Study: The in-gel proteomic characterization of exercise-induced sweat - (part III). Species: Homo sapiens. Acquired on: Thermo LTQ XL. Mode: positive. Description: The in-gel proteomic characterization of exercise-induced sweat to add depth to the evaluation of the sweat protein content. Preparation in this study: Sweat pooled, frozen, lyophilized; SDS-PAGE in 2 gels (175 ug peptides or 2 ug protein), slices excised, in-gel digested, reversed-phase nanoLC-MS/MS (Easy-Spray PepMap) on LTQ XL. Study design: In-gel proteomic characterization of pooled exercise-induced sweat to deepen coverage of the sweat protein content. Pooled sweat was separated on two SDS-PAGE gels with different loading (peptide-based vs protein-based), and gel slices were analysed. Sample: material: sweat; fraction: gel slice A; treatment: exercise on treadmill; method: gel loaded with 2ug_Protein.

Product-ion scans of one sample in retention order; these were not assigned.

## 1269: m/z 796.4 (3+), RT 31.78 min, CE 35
<mz_array>909.9 779.2 785.0 778.3 425.2 965.0 973.5 965.7 881.2 1012.1 757.7 354.1 838.5 1009.4 1066.4 974.3 910.9 784.2 1068.9 668.4 735.7 739.6 781.2 766.6 852.4 900.4 780.2 853.0 555.5 716.8 707.9 813.4 769.5 976.5 1069.7 561.1</mz_array>
<intensity_array>100 44 37 25 18 14 13 13 11 11 10 10 10 10 9 9 8 8 8 7 7 7 7 7 6 6 6 6 5 5 5 5 5 5 5 5</intensity_array>

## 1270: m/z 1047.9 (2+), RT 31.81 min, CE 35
<mz_array>809.5 1029.7 1030.6 1482.8 1268.6 922.5 1286.5 722.4 1195.5 1324.5 810.5 1553.7 1325.7 1554.9 1483.8 723.4 665.4 791.3 1017.6 1373.6 1035.7 1355.5 1155.5 1464.7 1269.6 1425.9 1173.2 1137.5 900.4 1020.8 648.3 1535.9 1025.1 1016.7 882.2 1412.6</mz_array>
<intensity_array>100 73 59 54 42 40 33 31 27 25 23 22 17 17 15 15 15 15 15 14 14 14 13 12 12 11 10 10 10 10 10 9 9 9 9 9</intensity_array>

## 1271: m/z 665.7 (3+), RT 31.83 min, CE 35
<mz_array>792.0 712.0 548.0 648.3 647.5 876.8 646.8 528.3 655.9 619.0 645.0 629.2 550.9 430.0 367.2 653.7 547.3 637.2 437.3 656.7 622.7 643.9 610.4 632.7 412.4 651.0 608.3 631.5 775.1 519.2 606.2 877.7 620.1 395.2 633.9 657.4</mz_array>
<intensity_array>100 62 41 22 19 19 18 16 11 7 7 7 6 6 5 5 5 5 5 5 5 5 4 4 4 4 4 3 3 3 3 3 3 3 3 3</intensity_array>

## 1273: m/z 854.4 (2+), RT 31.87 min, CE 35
<mz_array>1132.6 1045.5 958.6 697.5 836.6 610.4 782.6 725.8 901.5 558.3 1279.6 993.5 844.5 645.4 1336.7 553.4 696.8 1080.4 1450.7 1393.7 496.3 1133.6 827.4 836.0 732.5 1046.6 714.3 540.4 627.4 789.4 975.6 716.9 959.6 773.5 1011.6 1114.5</mz_array>
<intensity_array>100 62 60 53 41 36 32 28 26 25 19 18 17 15 15 14 13 12 11 11 10 10 9 9 9 9 9 8 8 8 7 7 7 7 6 6</intensity_array>

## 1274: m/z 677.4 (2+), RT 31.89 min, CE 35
<mz_array>575.4 563.8 668.3 619.0 659.4 921.5 1034.6 579.4 609.9 566.4 658.5 517.8 1126.4 461.5 874.6 554.9 660.1 480.3 775.4 822.6 596.2 989.5 604.7 1149.7 613.3 487.3 561.3 553.0 1024.7 365.2 442.0 505.1 654.3 651.0 562.4 627.9</mz_array>
<intensity_array>100 66 56 45 41 40 38 32 31 17 16 16 16 15 15 15 14 14 14 13 13 13 12 12 12 11 11 10 10 10 10 10 9 9 8 8</intensity_array>

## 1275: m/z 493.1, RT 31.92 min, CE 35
<mz_array>475.1 474.2 432.0 457.1 483.5 258.0 434.1 433.0 447.2 476.0 404.0 386.4 484.6 392.0 449.5 464.4 456.4 317.1 450.4 448.2 393.1 462.4 257.0 455.4 299.2 473.2 405.2 403.1 378.9 417.0 478.7 276.2 383.4 469.2 428.6 328.0</mz_array>
<intensity_array>100 67 40 33 32 30 26 25 22 22 18 17 15 15 14 14 13 13 13 13 12 12 11 11 10 10 10 10 9 9 9 8 8 8 8 7</intensity_array>

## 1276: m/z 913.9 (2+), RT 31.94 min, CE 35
<mz_array>809.5 1000.4 896.2 722.4 887.4 791.5 895.6 1018.5 1035.5 1087.4 774.3 886.7 982.5 891.2 1105.4 792.5 810.5 869.5 1017.9 900.2 447.3 704.4 773.5 665.4 800.4 904.6 1069.5 1001.5 860.6 892.2 1144.5 647.4 807.4 1599.5 1380.7 899.4</mz_array>
<intensity_array>100 52 48 33 26 25 25 17 12 12 9 8 8 8 7 6 6 6 5 5 5 5 5 5 4 4 4 4 4 3 3 3 3 3 3 3</intensity_array>

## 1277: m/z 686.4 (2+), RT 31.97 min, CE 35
<mz_array>668.4 667.5 658.4 669.3 676.7 650.1 587.4 787.4 916.5 474.4 456.3 641.6 343.2 543.2 639.9 898.3 671.1 572.0 669.9 1026.5 451.0 626.0 571.0 1154.5 1144.5 1225.7 457.3 813.9 840.2 663.8 614.0 653.3 614.7 748.0 784.9 600.4</mz_array>
<intensity_array>100 56 41 41 39 35 34 31 31 30 25 24 24 24 23 22 22 21 20 19 18 18 18 17 16 16 16 16 16 16 16 15 15 14 14 14</intensity_array>

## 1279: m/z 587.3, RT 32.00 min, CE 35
<mz_array>569.2 499.2 543.3 568.5 287.2 243.1 305.2 349.1 331.2 393.3 570.2 455.3 239.1 173.0 437.1 578.3 526.8 540.9 577.2 352.0 375.2 411.2 472.8 567.1 261.0 551.4 481.4 550.7 466.0 541.7 552.2 195.1 523.1 176.9 283.1 560.4</mz_array>
<intensity_array>100 72 68 42 40 35 31 31 31 31 29 26 24 22 22 20 19 19 19 19 18 18 18 17 16 16 14 14 13 12 12 11 10 10 10 10</intensity_array>

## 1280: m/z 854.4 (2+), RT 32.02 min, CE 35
<mz_array>1132.6 697.4 958.5 1045.5 836.4 837.2 610.4 726.1 1133.6 558.3 782.4 901.5 1046.5 959.5 645.4 827.8 1336.7 1279.7 783.1 698.5 732.3 553.3 1393.6 993.3 540.3 844.4 1280.8 902.5 845.3 1450.7 717.1 611.4 1337.7 496.3 409.4 994.0</mz_array>
<intensity_array>100 73 66 53 52 48 43 37 33 30 28 26 25 22 21 20 20 18 18 16 15 14 14 14 12 12 11 11 11 11 10 10 10 9 9 9</intensity_array>

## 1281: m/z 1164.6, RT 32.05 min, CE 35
<mz_array>964.5 670.3 1146.7 1147.6 852.4 1145.7 1089.6 1071.5 870.6 984.6 1002.5 688.4 985.5 739.3 946.5 947.6 802.6 389.3 1072.6 571.2 1129.6 1054.5 757.4 889.5 967.6 488.1 1053.4 871.4 1128.7 722.3 1111.7 704.5 834.6 1133.3 576.5 872.6</mz_array>
<intensity_array>100 39 35 28 26 21 18 15 12 11 11 10 10 9 9 9 9 8 8 8 7 7 6 6 6 6 5 5 4 4 4 3 3 3 3 3</intensity_array>

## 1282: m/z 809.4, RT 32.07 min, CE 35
<mz_array>791.6 648.3 792.5 773.4 791.0 774.4 630.4 747.3 781.4 447.3 748.4 276.3 765.5 665.4 779.4 730.5 618.2 763.6 617.2 631.6 599.4 600.3 722.4 756.4 764.7 780.7 695.1 390.3 635.4 572.3 582.3 556.2 258.3 581.5 554.1 729.2</mz_array>
<intensity_array>100 70 54 28 28 16 11 11 10 9 8 8 7 7 6 6 6 5 5 5 5 5 5 4 4 4 4 4 4 4 3 3 3 3 3 3</intensity_array>

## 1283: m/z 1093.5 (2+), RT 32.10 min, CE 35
<mz_array>1075.6 1168.7 1000.4 838.5 1615.9 1081.6 1281.7 1039.1 995.7 1348.6 1776.8 1018.1 967.1 1066.6 1330.4 1074.2 887.4 1616.8 1054.6 808.5 971.2 958.0 1004.6 865.2 1048.1 977.5 1076.7 979.8 923.5 1288.5 781.5 1013.0 1063.4 1162.6 1016.8 905.4</mz_array>
<intensity_array>100 56 26 25 22 17 17 16 12 12 12 11 11 11 11 10 9 9 8 8 8 8 8 6 6 6 6 6 6 6 6 5 5 5 5 5</intensity_array>

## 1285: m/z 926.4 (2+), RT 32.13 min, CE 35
<mz_array>908.7 777.5 834.5 907.7 690.5 890.7 447.3 903.6 1000.5 894.8 747.4 881.1 1387.6 1057.4 1405.5 887.3 911.9 947.6 895.8 916.7 904.5 966.6 912.7 633.5 899.0 872.2 1144.5 1018.4 910.8 886.4 1087.5 905.3 871.4 899.8 873.4 1060.7</mz_array>
<intensity_array>100 95 78 44 43 37 37 34 29 27 23 22 22 21 19 19 19 18 15 14 14 13 12 10 10 10 10 10 10 9 9 9 9 9 9 8</intensity_array>

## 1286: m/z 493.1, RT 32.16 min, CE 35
<mz_array>475.1 474.1 447.2 404.0 258.0 457.0 432.1 462.4 456.2 316.8 470.3 484.1 473.1 465.2 483.0 431.4 433.1 476.2 446.2 391.2 363.6 434.1 472.0 430.3 464.3 485.0 454.2 374.8 175.9 450.2 449.2 402.6 393.0 404.9 479.1 409.0</mz_array>
<intensity_array>100 84 25 24 22 19 19 17 16 16 16 15 14 14 14 13 13 13 12 12 12 12 11 11 11 10 10 9 9 9 9 9 9 9 8 8</intensity_array>

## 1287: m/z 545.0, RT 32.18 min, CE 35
<mz_array>509.0 334.0 310.0 466.0 450.1 527.2 526.2 467.2 424.1 484.9 535.7 333.1</mz_array>
<intensity_array>100 19 12 10 8 7 5 3 3 3 2 2</intensity_array>

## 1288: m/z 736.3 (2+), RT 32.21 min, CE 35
<mz_array>718.3 717.6 525.2 719.3 715.6 708.8 707.3 692.5 727.2 690.4 700.3 725.5 501.1 726.4 728.0 682.2 724.9 563.4 713.9 675.9 689.5 691.6 699.6 662.0 704.8 698.1 710.7 621.9 848.2 681.2 721.3 687.6 572.2 618.1 716.5 982.3</mz_array>
<intensity_array>100 91 62 44 36 35 29 28 27 22 22 21 21 20 19 18 18 17 16 15 15 15 14 14 14 14 13 13 13 13 13 11 11 11 11 11</intensity_array>

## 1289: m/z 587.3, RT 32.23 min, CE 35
<mz_array>569.2 577.6 570.2 543.3 499.5 568.3 541.1 567.1 550.9 352.1 578.5 349.2 572.6 473.0 305.2 526.3 556.7 287.2 243.1 565.2 527.1 239.0 393.2 549.4 555.2 375.2 574.9 478.3 331.3 199.1 486.9 455.5 558.3 283.1 525.0 470.0</mz_array>
<intensity_array>100 38 29 25 20 20 17 17 16 16 16 14 12 11 10 10 10 10 9 9 9 9 9 9 8 8 7 7 7 7 7 7 7 7 7 6</intensity_array>

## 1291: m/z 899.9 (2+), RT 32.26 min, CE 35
<mz_array>781.5 882.2 1000.4 694.4 763.4 1018.4 876.7 887.4 1087.5 881.4 1007.7 637.4 676.4 447.3 1105.5 877.6 869.2 982.5 873.0 1352.6 774.4 1069.5 1144.4 873.7 777.4 782.6 792.3 1162.5 860.3 989.7 861.4 1334.4 876.0 844.6 871.5 1001.4</mz_array>
<intensity_array>100 63 50 32 27 24 17 13 12 12 12 9 8 8 8 8 8 7 7 7 6 6 6 5 4 4 4 4 4 4 4 4 3 3 3 3</intensity_array>

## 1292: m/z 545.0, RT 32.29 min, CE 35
<mz_array>509.1 334.0 309.9 508.4 465.9 527.1 450.1 467.0 526.1 424.0 484.4 535.5 332.9 525.2</mz_array>
<intensity_array>100 21 13 13 11 10 7 6 5 3 3 3 2 2</intensity_array>

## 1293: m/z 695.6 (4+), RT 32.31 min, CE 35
<mz_array>677.4 911.2 678.4 746.5 653.7 959.3 846.5 854.2 604.2 660.5 902.6 621.5 852.7 659.4 967.8 810.6 634.3 686.3 651.1 602.3 564.1 639.7 679.6 608.0 901.9 729.2 636.1 642.3 903.2 580.8 448.4 645.6 587.9 633.4 471.3 828.5</mz_array>
<intensity_array>100 48 39 39 31 21 19 18 16 15 15 13 12 11 11 9 8 8 7 7 7 7 7 7 7 6 6 6 6 6 6 6 6 5 5 5</intensity_array>

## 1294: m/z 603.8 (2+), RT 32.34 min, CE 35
<mz_array>595.0 554.5 741.4 510.9 439.9 878.5 574.0 586.2 558.5 475.3 581.5 549.5 585.3 466.3 564.9 945.4 589.0 1050.7 545.3 559.4 1032.7 650.4 949.5 438.4 525.5 475.9 681.5 705.3 742.5 262.1 580.7 724.0 879.6 571.3 587.0 368.1</mz_array>
<intensity_array>100 34 32 29 25 21 19 17 17 14 13 11 10 10 9 8 7 6 5 5 5 5 5 5 5 4 4 4 4 4 4 3 3 3 3 3</intensity_array>

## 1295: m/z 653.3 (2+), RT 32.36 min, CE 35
<mz_array>554.5 644.6 878.6 623.5 1107.6 741.4 511.0 439.8 608.1 949.6 635.5 581.4 598.9 636.3 879.7 475.3 603.8 565.3 545.3 604.4 524.5 742.6 643.6 1108.6 634.7 575.2 638.6 1044.5 725.4 950.6 1149.7 440.5 546.0 537.5 418.3 724.4</mz_array>
<intensity_array>100 61 43 30 24 22 18 16 16 14 13 12 11 10 10 10 10 9 8 8 8 8 8 7 7 7 7 6 6 6 6 5 5 5 5 5</intensity_array>

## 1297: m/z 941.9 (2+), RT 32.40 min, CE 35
<mz_array>749.4 1422.8 1116.5 1464.6 662.5 1134.5 924.2 1135.6 1493.6 419.3 1446.5 862.5 1264.6 1203.5 1221.5 1404.6 730.2 1365.6 975.6 1003.6 1564.7 605.3 1021.5 809.5 1475.7 1521.7 748.7 461.2 586.4 731.4 1635.5 1260.5 714.5 1278.5 601.4 774.0</mz_array>
<intensity_array>100 52 45 40 40 39 33 31 29 28 27 25 22 18 17 16 16 13 13 12 11 11 10 9 9 9 9 8 8 8 7 6 6 6 6 6</intensity_array>

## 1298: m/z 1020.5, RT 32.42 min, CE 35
<mz_array>820.4 670.3 852.4 870.4 688.4 739.4 488.2 1002.5 389.2 757.4 1003.4 888.4 571.1 803.5 1001.5 985.5 575.2 775.4 802.4 835.4 560.3 653.3 738.8 984.6 853.5 960.7 443.3 929.6 460.2</mz_array>
<intensity_array>100 55 42 23 19 14 12 11 11 10 10 9 9 9 9 4 4 4 4 3 3 3 3 3 3 2 2 2 2</intensity_array>

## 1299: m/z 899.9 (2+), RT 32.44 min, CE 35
<mz_array>781.4 881.9 1000.4 694.4 763.4 1018.4 882.5 876.6 1007.7 877.6 447.4 1087.5 887.4 676.4 873.2 780.8 774.4 869.3 982.5 1105.6 637.5 880.8 1352.6 782.5 777.4 1144.5 779.4 731.1 1162.6 1001.4 844.4 859.7 1334.7 864.5 972.4 1069.7</mz_array>
<intensity_array>100 70 63 34 32 28 27 24 15 15 14 13 12 12 11 10 10 9 8 8 7 7 7 7 6 6 6 5 5 5 5 4 4 4 4 4</intensity_array>

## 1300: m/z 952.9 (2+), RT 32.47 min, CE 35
<mz_array>934.8 931.3 935.6 922.0 771.5 936.4 922.7 1444.6 1157.6 829.6 1486.7 907.6 1515.7 770.3 1156.5 930.6 1487.7 749.5 943.9 1445.7 1657.8 908.4 909.3 1286.7 914.1 794.5 900.7 925.9 1543.8 913.2 929.4 1387.6 772.5 1300.6 926.7 938.2</mz_array>
<intensity_array>100 99 72 42 37 37 37 36 33 29 28 27 26 24 23 23 22 21 21 21 19 19 19 18 18 17 17 16 15 15 15 15 14 13 13 13</intensity_array>

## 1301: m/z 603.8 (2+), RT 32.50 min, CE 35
<mz_array>595.2 554.4 439.8 741.4 586.2 510.8 573.8 475.4 878.5 585.2 594.5 558.3 581.7 549.5 589.1 545.6 945.6 949.6 581.1 466.4 564.9 1050.6 1049.5 438.3 418.6 502.0 681.5 526.1 1032.6 262.2 579.9 559.2 556.2 555.1 650.5 567.2</mz_array>
<intensity_array>100 48 37 33 31 31 27 27 25 19 18 16 16 12 10 9 8 7 7 7 7 7 6 6 5 5 5 5 5 4 4 4 4 4 4 4</intensity_array>

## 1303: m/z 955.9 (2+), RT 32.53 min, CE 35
<mz_array>777.5 690.4 1116.5 1450.7 1134.5 1163.6 938.2 890.6 1464.7 1003.5 447.3 1446.6 1292.7 1221.5 1521.8 1203.5 633.4 1432.7 730.4 1393.7 1021.5 1260.5 1503.7 1185.6 1278.5 1635.8 1736.7 759.5 797.0 1098.5 890.0 832.4 712.3 601.4 461.2 823.4</mz_array>
<intensity_array>100 48 39 36 33 32 31 30 25 25 24 20 19 19 18 16 15 11 11 10 7 7 7 6 6 6 6 6 6 5 5 5 5 5 4 4</intensity_array>

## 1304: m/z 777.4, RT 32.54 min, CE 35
<mz_array>759.4 760.5 633.4 447.3 742.4 741.4 715.5 586.3 733.5 276.2 716.5 390.3 747.5 690.5 585.3 568.3 603.3 698.4 724.4 630.4 642.4 567.3 373.3 388.2 616.5 457.3 615.3 550.3 558.3 540.4 731.5 484.3 541.4 440.1 485.4 714.9</mz_array>
<intensity_array>100 68 33 24 18 16 13 12 12 10 8 8 8 7 7 6 6 5 5 5 4 4 4 3 3 3 3 3 3 3 2 2 2 2 2 2</intensity_array>
